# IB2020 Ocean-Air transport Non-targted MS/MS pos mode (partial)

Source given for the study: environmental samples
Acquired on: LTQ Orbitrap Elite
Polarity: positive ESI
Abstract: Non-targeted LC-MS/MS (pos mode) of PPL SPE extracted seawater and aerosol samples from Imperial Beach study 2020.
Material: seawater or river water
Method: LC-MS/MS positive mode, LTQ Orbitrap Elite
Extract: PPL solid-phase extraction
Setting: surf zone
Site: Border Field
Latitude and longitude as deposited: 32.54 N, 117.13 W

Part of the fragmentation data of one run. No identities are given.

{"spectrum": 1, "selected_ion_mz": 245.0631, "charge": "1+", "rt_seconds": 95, "mzs": [245.0623, 230.0887, 227.1052, 227.0699, 203.1061, 199.1110, 199.0746, 187.0575, 146.0809, 143.1171, 126.0115, 103.0384, 86.0961, 70.0649], "intensities": [100, 1, 1, 1, 1, 1, 1, 2, 1, 1, 1, 1, 1, 1]}

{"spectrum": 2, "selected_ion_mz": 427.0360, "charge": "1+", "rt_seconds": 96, "mzs": [427.0348, 409.1188, 300.1305, 299.1226, 285.1073, 283.1273, 271.1281, 269.1125, 257.0763, 244.0810, 241.1179, 237.0870, 213.0869, 212.0549], "intensities": [100, 3, 7, 12, 5, 3, 30, 75, 2, 3, 3, 2, 3, 3]}

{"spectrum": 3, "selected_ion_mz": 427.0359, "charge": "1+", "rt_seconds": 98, "mzs": [427.0346, 300.1303, 299.1230, 285.1070, 283.1263, 271.1279, 269.1123, 257.0762, 253.1168, 244.0809, 241.1176, 239.1012, 213.0861, 212.0552], "intensities": [100, 6, 11, 6, 3, 28, 69, 3, 2, 4, 4, 2, 3, 3]}

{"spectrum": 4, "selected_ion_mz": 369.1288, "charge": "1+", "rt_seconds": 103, "mzs": [369.1307, 351.1559, 351.1179, 337.1019, 334.0923, 333.1055, 323.1223, 319.0915, 309.1092, 307.1278, 305.1126, 222.0958, 204.0858, 120.0804], "intensities": [94, 12, 100, 11, 6, 14, 15, 9, 8, 6, 12, 9, 7, 13]}

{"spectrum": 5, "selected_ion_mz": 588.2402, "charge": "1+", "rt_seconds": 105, "mzs": [552.2169, 520.1898, 488.1637, 460.1701, 429.1489, 347.1436, 261.1305, 242.1014, 238.1065, 235.1070, 233.0913, 224.0910, 222.0753, 210.0755], "intensities": [8, 25, 16, 9, 7, 53, 7, 8, 50, 13, 9, 81, 100, 9]}

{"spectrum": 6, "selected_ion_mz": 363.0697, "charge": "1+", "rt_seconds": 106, "mzs": [363.0687, 345.1436, 345.1071, 335.1250, 319.1279, 317.1118, 303.0957, 301.1177, 299.0975, 283.1120, 278.1131, 243.1195, 142.9381, 86.0350], "intensities": [100, 1, 4, 1, 1, 2, 1, 1, 1, 2, 1, 6, 1, 1]}

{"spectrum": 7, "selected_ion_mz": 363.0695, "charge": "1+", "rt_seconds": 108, "mzs": [363.0701, 346.0938, 345.1437, 345.1080, 335.1238, 327.0954, 319.1299, 317.1497, 317.1121, 303.0977, 301.1162, 289.1174, 283.1137, 243.1197], "intensities": [100, 1, 2, 7, 2, 1, 2, 1, 3, 1, 2, 1, 3, 6]}

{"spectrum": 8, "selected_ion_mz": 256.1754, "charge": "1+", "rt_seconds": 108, "mzs": [238.1429, 238.1038, 238.0659, 238.0336, 220.0955, 220.0228, 210.0749, 196.1321, 196.0956, 182.1164, 182.0797, 182.0436, 166.0854, 156.1006], "intensities": [5, 9, 10, 100, 5, 16, 6, 7, 4, 4, 5, 5, 3, 3]}

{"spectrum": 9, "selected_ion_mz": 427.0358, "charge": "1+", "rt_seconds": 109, "mzs": [427.0348, 409.1216, 300.1306, 299.1229, 285.1078, 283.1279, 271.1280, 269.1124, 257.0764, 253.1176, 244.0804, 241.1177, 213.0867, 212.0548], "intensities": [100, 2, 6, 11, 6, 3, 28, 73, 3, 3, 3, 4, 2, 2]}

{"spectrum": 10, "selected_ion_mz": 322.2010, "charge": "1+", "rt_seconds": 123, "mzs": [322.2005, 305.1603, 305.1140, 304.1575, 304.1202, 304.0823, 277.1161, 276.1250, 276.0835, 263.1390, 216.0655, 202.1433, 175.1184, 86.0959], "intensities": [100, 2, 1, 1, 2, 1, 1, 1, 1, 1, 1, 1, 1, 1]}

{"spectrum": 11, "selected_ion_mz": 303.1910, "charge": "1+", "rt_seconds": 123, "mzs": [303.1947, 285.1800, 285.1215, 285.0891, 257.0942, 216.1220, 211.1433, 206.1380, 200.1268, 190.1069, 188.1277, 183.1486, 86.0960, 70.0647], "intensities": [75, 29, 4, 4, 6, 12, 13, 40, 4, 6, 10, 61, 12, 100]}

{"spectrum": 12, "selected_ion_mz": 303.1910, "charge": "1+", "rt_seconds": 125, "mzs": [303.1952, 285.1799, 285.1214, 285.0878, 275.1031, 257.0931, 216.1221, 211.1434, 206.1379, 190.1064, 188.1275, 183.1485, 86.0959, 70.0647], "intensities": [78, 27, 5, 5, 4, 9, 13, 13, 45, 9, 9, 62, 15, 100]}

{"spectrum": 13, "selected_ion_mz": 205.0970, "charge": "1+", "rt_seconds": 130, "mzs": [205.0983, 188.0698, 187.1102, 187.0742, 177.1088, 177.0902, 177.0540, 163.1109, 163.0742, 159.1154, 159.0800, 149.0590, 146.0595, 145.1003], "intensities": [100, 45, 2, 3, 3, 3, 4, 3, 2, 4, 4, 2, 12, 3]}

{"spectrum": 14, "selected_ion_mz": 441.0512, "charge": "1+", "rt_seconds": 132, "mzs": [441.0498, 314.1459, 313.1382, 299.1226, 297.1438, 285.1432, 283.1277, 271.0914, 267.1325, 258.0961, 241.1176, 227.1018, 226.0701, 217.0934], "intensities": [100, 4, 13, 7, 4, 39, 78, 5, 4, 5, 3, 3, 3, 3]}

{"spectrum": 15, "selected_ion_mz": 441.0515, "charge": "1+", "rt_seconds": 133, "mzs": [441.0502, 314.1458, 313.1383, 299.1227, 297.1436, 285.1435, 283.1279, 271.0915, 267.1328, 258.0965, 241.1172, 227.1014, 226.0701, 223.1073], "intensities": [100, 6, 14, 7, 4, 38, 77, 4, 3, 5, 3, 3, 4, 3]}

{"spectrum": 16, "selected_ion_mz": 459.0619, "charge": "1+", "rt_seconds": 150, "mzs": [459.0577, 427.0339, 387.0029, 331.1483, 275.1226, 269.1117, 261.1070, 260.0992, 231.0964, 229.0809, 213.0863, 201.0861, 198.9606, 72.0564], "intensities": [6, 7, 4, 8, 5, 3, 93, 48, 9, 7, 4, 41, 100, 13]}

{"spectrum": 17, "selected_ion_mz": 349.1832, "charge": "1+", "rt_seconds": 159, "mzs": [349.1786, 332.1093, 331.1632, 331.1265, 331.0896, 321.1444, 317.1111, 313.1138, 305.1478, 303.1308, 303.0932, 289.1156, 287.1379, 275.1025], "intensities": [100, 1, 2, 10, 2, 1, 3, 1, 1, 3, 1, 2, 2, 1]}

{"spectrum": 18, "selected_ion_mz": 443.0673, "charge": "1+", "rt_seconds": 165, "mzs": [443.0657, 315.1544, 259.1282, 246.1160, 245.1126, 244.1049, 239.1135, 230.0895, 211.1191, 200.1151, 198.9610, 186.0960, 185.0917, 72.0566], "intensities": [9, 9, 4, 8, 100, 35, 2, 2, 2, 2, 58, 2, 35, 7]}

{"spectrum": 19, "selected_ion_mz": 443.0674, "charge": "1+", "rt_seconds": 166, "mzs": [443.0656, 315.1540, 259.1281, 246.1156, 245.1123, 244.1047, 230.0892, 211.1191, 200.1148, 199.9641, 198.9609, 186.0953, 185.0915, 72.0565], "intensities": [9, 8, 4, 9, 100, 35, 2, 1, 2, 2, 60, 2, 36, 7]}

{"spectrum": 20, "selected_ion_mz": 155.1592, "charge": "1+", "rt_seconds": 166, "mzs": [155.1585, 121.0975, 109.0643, 93.0662, 92.0599, 91.0537], "intensities": [100, 72, 1, 1, 27, 17]}

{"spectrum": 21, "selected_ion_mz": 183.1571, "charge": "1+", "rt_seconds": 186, "mzs": [183.1577, 168.0918, 165.1461, 165.0912, 155.0851, 155.0482, 151.0387, 149.0956, 137.0956, 137.0598, 131.0857, 125.0595, 123.0798, 123.0438], "intensities": [9, 1, 100, 3, 4, 1, 2, 2, 2, 1, 1, 1, 3, 2]}

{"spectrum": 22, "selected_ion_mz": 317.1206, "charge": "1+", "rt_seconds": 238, "mzs": [317.1547, 317.1206], "intensities": [13, 100]}

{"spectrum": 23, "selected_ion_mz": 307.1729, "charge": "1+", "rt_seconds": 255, "mzs": [307.1724, 275.1467, 198.0311, 186.1393, 185.1359, 153.1099, 105.0331, 85.0835], "intensities": [78, 1, 3, 8, 100, 2, 1, 1]}

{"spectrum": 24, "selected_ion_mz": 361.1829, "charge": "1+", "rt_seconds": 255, "mzs": [361.1808, 361.1460], "intensities": [12, 100]}

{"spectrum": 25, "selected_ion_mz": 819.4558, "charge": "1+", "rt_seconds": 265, "mzs": [819.4521, 184.0731], "intensities": [100, 1]}

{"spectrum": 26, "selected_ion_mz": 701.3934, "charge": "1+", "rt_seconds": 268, "mzs": [701.3939, 636.0753, 437.6630, 361.1220, 233.0796, 203.1100, 184.0726, 130.0852, 118.0575, 86.0962, 74.9590, 71.9917, 64.9542, 50.9921], "intensities": [100, 4, 4, 6, 4, 7, 8, 4, 3, 10, 3, 3, 3, 4]}

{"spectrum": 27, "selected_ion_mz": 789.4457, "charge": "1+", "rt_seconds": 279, "mzs": [789.4420], "intensities": [100]}

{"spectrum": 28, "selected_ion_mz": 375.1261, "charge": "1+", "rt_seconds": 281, "mzs": [375.2332, 375.1953, 375.1630, 375.1255, 374.2294, 374.1114], "intensities": [6, 8, 96, 100, 1, 2]}

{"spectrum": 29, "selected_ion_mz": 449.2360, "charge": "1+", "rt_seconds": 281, "mzs": [417.1628, 403.1479, 389.1776, 368.2262, 362.9901, 324.9936, 324.1443, 282.1314, 205.9913, 172.0979, 151.0921, 132.8723, 115.8745, 85.9502], "intensities": [25, 23, 32, 20, 21, 20, 100, 84, 23, 21, 22, 21, 24, 19]}

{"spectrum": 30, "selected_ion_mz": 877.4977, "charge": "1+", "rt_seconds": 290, "mzs": [877.4939], "intensities": [100]}

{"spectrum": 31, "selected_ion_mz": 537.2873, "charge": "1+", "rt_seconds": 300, "mzs": [537.2896, 519.1966, 486.5341, 475.1911, 463.9837, 429.0150, 347.7934, 331.1880, 297.1415, 196.0664, 184.0717, 153.0545, 115.0378, 103.0379], "intensities": [100, 3, 1, 2, 2, 1, 1, 2, 1, 1, 2, 1, 1, 2]}

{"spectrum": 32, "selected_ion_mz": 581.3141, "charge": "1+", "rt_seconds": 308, "mzs": [563.2097, 531.1898, 443.1658, 404.2791, 233.1162, 184.0717, 179.0694, 141.0653, 137.0590, 135.0795, 117.0537, 103.0382, 86.0959, 84.0799], "intensities": [94, 52, 69, 61, 51, 90, 74, 72, 79, 91, 65, 100, 82, 82]}

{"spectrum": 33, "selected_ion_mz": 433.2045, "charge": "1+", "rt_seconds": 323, "mzs": [433.1988, 375.1974, 361.2180, 273.0400, 241.1351], "intensities": [100, 2, 4, 1, 1]}

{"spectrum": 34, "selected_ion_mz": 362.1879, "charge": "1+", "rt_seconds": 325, "mzs": [362.1867, 362.1035, 362.0146, 361.1026, 361.0041], "intensities": [100, 11, 14, 7, 3]}

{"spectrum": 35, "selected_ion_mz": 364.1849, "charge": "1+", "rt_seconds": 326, "mzs": [364.1842, 363.1905], "intensities": [100, 49]}

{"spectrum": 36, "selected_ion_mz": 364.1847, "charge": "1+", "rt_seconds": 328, "mzs": [364.1845, 363.1908], "intensities": [100, 50]}

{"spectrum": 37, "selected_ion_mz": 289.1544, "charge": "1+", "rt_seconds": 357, "mzs": [289.1551, 272.1275, 261.1596, 244.1324, 230.1169, 164.0701, 160.0752, 152.0701, 150.0545, 140.1065, 138.0909, 122.0596, 108.0439, 97.0643], "intensities": [64, 40, 6, 12, 18, 47, 6, 17, 100, 28, 73, 34, 12, 20]}

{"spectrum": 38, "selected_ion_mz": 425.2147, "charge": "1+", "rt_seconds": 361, "mzs": [425.2151, 393.1535, 393.1104, 351.1682, 303.0349, 280.0007, 264.7171, 190.0868, 181.1029, 169.1032, 158.0381, 105.9754, 77.0625, 76.0046], "intensities": [100, 2, 1, 10, 1, 1, 1, 2, 1, 1, 1, 1, 1, 1]}

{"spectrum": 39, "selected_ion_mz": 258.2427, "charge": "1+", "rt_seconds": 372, "mzs": [258.2768, 258.2420, 258.0426], "intensities": [5, 100, 2]}

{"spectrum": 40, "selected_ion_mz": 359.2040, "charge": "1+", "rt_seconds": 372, "mzs": [359.2026, 359.1671], "intensities": [100, 13]}

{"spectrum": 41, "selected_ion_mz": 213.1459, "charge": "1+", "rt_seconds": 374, "mzs": [213.1454, 199.0959, 198.1041, 185.1323, 185.0950, 185.0591, 171.1162, 171.0801, 157.1011, 153.0907, 143.0856, 135.0802, 107.0851], "intensities": [100, 1, 1, 1, 2, 1, 1, 1, 1, 1, 1, 1, 1]}

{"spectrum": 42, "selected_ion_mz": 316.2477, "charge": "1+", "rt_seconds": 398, "mzs": [316.2486, 298.1472, 257.1739, 256.1322, 184.0728, 158.1168, 99.0421], "intensities": [69, 1, 29, 1, 1, 2, 100]}

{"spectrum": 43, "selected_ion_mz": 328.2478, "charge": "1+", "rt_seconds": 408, "mzs": [323.9990], "intensities": [100]}

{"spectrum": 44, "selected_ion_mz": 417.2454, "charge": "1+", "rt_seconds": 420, "mzs": [417.2477, 417.2056], "intensities": [100, 24]}

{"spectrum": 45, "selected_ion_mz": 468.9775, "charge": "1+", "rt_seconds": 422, "mzs": [468.9761, 342.0721, 326.9503, 324.0612, 300.9708, 186.0152, 176.0784, 175.0746, 174.0670, 169.0126], "intensities": [100, 1, 1, 1, 1, 2, 1, 5, 13, 6]}

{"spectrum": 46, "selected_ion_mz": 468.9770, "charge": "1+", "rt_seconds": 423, "mzs": [468.9758, 342.0717, 326.9491, 324.0613, 300.9708, 186.0151, 176.0777, 175.0744, 174.0668, 169.0125], "intensities": [100, 1, 1, 1, 1, 2, 1, 5, 12, 6]}

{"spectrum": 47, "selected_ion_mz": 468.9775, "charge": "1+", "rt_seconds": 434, "mzs": [468.9762, 342.0724, 326.9500, 324.0605, 300.9710, 186.0153, 175.0746, 174.0669, 169.0126], "intensities": [100, 1, 1, 1, 1, 2, 5, 11, 5]}

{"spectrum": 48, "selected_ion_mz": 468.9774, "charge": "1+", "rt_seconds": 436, "mzs": [468.9759, 342.0719, 326.9501, 324.0620, 300.9716, 186.0152, 175.0745, 174.0668, 169.0125], "intensities": [100, 1, 1, 1, 1, 2, 5, 12, 5]}

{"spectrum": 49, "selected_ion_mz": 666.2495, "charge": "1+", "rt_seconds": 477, "mzs": [538.3350, 503.7990, 378.2206, 279.9531, 214.9755], "intensities": [100, 4, 3, 4, 5]}

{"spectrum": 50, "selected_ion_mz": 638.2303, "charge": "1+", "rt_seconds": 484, "mzs": [597.4065, 547.3144, 510.3421, 509.8855, 492.3147, 459.1414, 272.7880, 220.1114, 208.0191, 184.0725, 164.0809, 119.0503, 104.1063, 86.0959], "intensities": [2, 3, 23, 3, 8, 2, 3, 2, 2, 100, 2, 3, 43, 4]}

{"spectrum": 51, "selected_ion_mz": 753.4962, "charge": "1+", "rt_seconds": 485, "mzs": [753.4935, 703.4448, 626.3732, 508.3203, 184.0729, 104.1060], "intensities": [100, 1, 1, 1, 1, 1]}

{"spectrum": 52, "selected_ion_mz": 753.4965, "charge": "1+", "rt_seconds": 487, "mzs": [753.4930], "intensities": [100]}

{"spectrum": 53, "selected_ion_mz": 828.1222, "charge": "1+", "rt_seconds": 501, "mzs": [700.1984, 664.2273, 572.2951, 538.3343, 537.3231, 536.3188, 478.2749, 466.2770, 412.2286, 386.2162, 373.2077, 346.1848, 333.1768, 184.0720], "intensities": [3, 4, 4, 38, 4, 100, 2, 13, 3, 5, 4, 7, 3, 2]}

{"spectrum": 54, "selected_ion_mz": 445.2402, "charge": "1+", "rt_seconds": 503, "mzs": [445.3098, 445.2383, 444.2985], "intensities": [26, 100, 1]}

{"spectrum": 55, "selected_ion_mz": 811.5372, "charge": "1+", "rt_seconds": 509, "mzs": [811.5349, 554.6646, 534.8313, 482.2215, 410.9147, 323.0141, 184.0724, 121.9065, 104.1064], "intensities": [100, 1, 1, 1, 1, 1, 5, 1, 1]}

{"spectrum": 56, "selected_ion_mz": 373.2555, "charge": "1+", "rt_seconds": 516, "mzs": [373.2576, 355.2586, 355.2237, 355.1956, 341.2087, 341.1715, 313.1777, 313.1412, 313.1092, 299.1677, 295.1675, 281.1537, 253.1586, 135.1161], "intensities": [100, 11, 7, 7, 5, 7, 8, 5, 7, 5, 6, 5, 5, 5]}

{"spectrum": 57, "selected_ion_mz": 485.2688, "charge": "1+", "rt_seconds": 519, "mzs": [467.2429, 405.2349, 285.2412, 266.1242, 247.2783, 213.0517, 201.0346, 177.0318, 160.1810, 139.0148, 81.0212, 80.8857, 71.0610, 57.0281], "intensities": [2, 4, 100, 2, 2, 7, 4, 2, 2, 20, 2, 3, 2, 2]}

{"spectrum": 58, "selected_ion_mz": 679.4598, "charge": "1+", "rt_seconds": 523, "mzs": [679.4574], "intensities": [100]}

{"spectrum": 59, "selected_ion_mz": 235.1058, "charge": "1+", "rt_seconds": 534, "mzs": [235.1052, 152.0417, 151.0384, 111.0531], "intensities": [100, 1, 48, 18]}

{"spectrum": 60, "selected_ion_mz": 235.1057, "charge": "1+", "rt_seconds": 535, "mzs": [235.1053, 217.1580, 217.1217, 189.1631, 175.1478, 175.1113, 161.1316, 151.0383, 111.0530], "intensities": [100, 1, 1, 1, 1, 1, 1, 44, 17]}
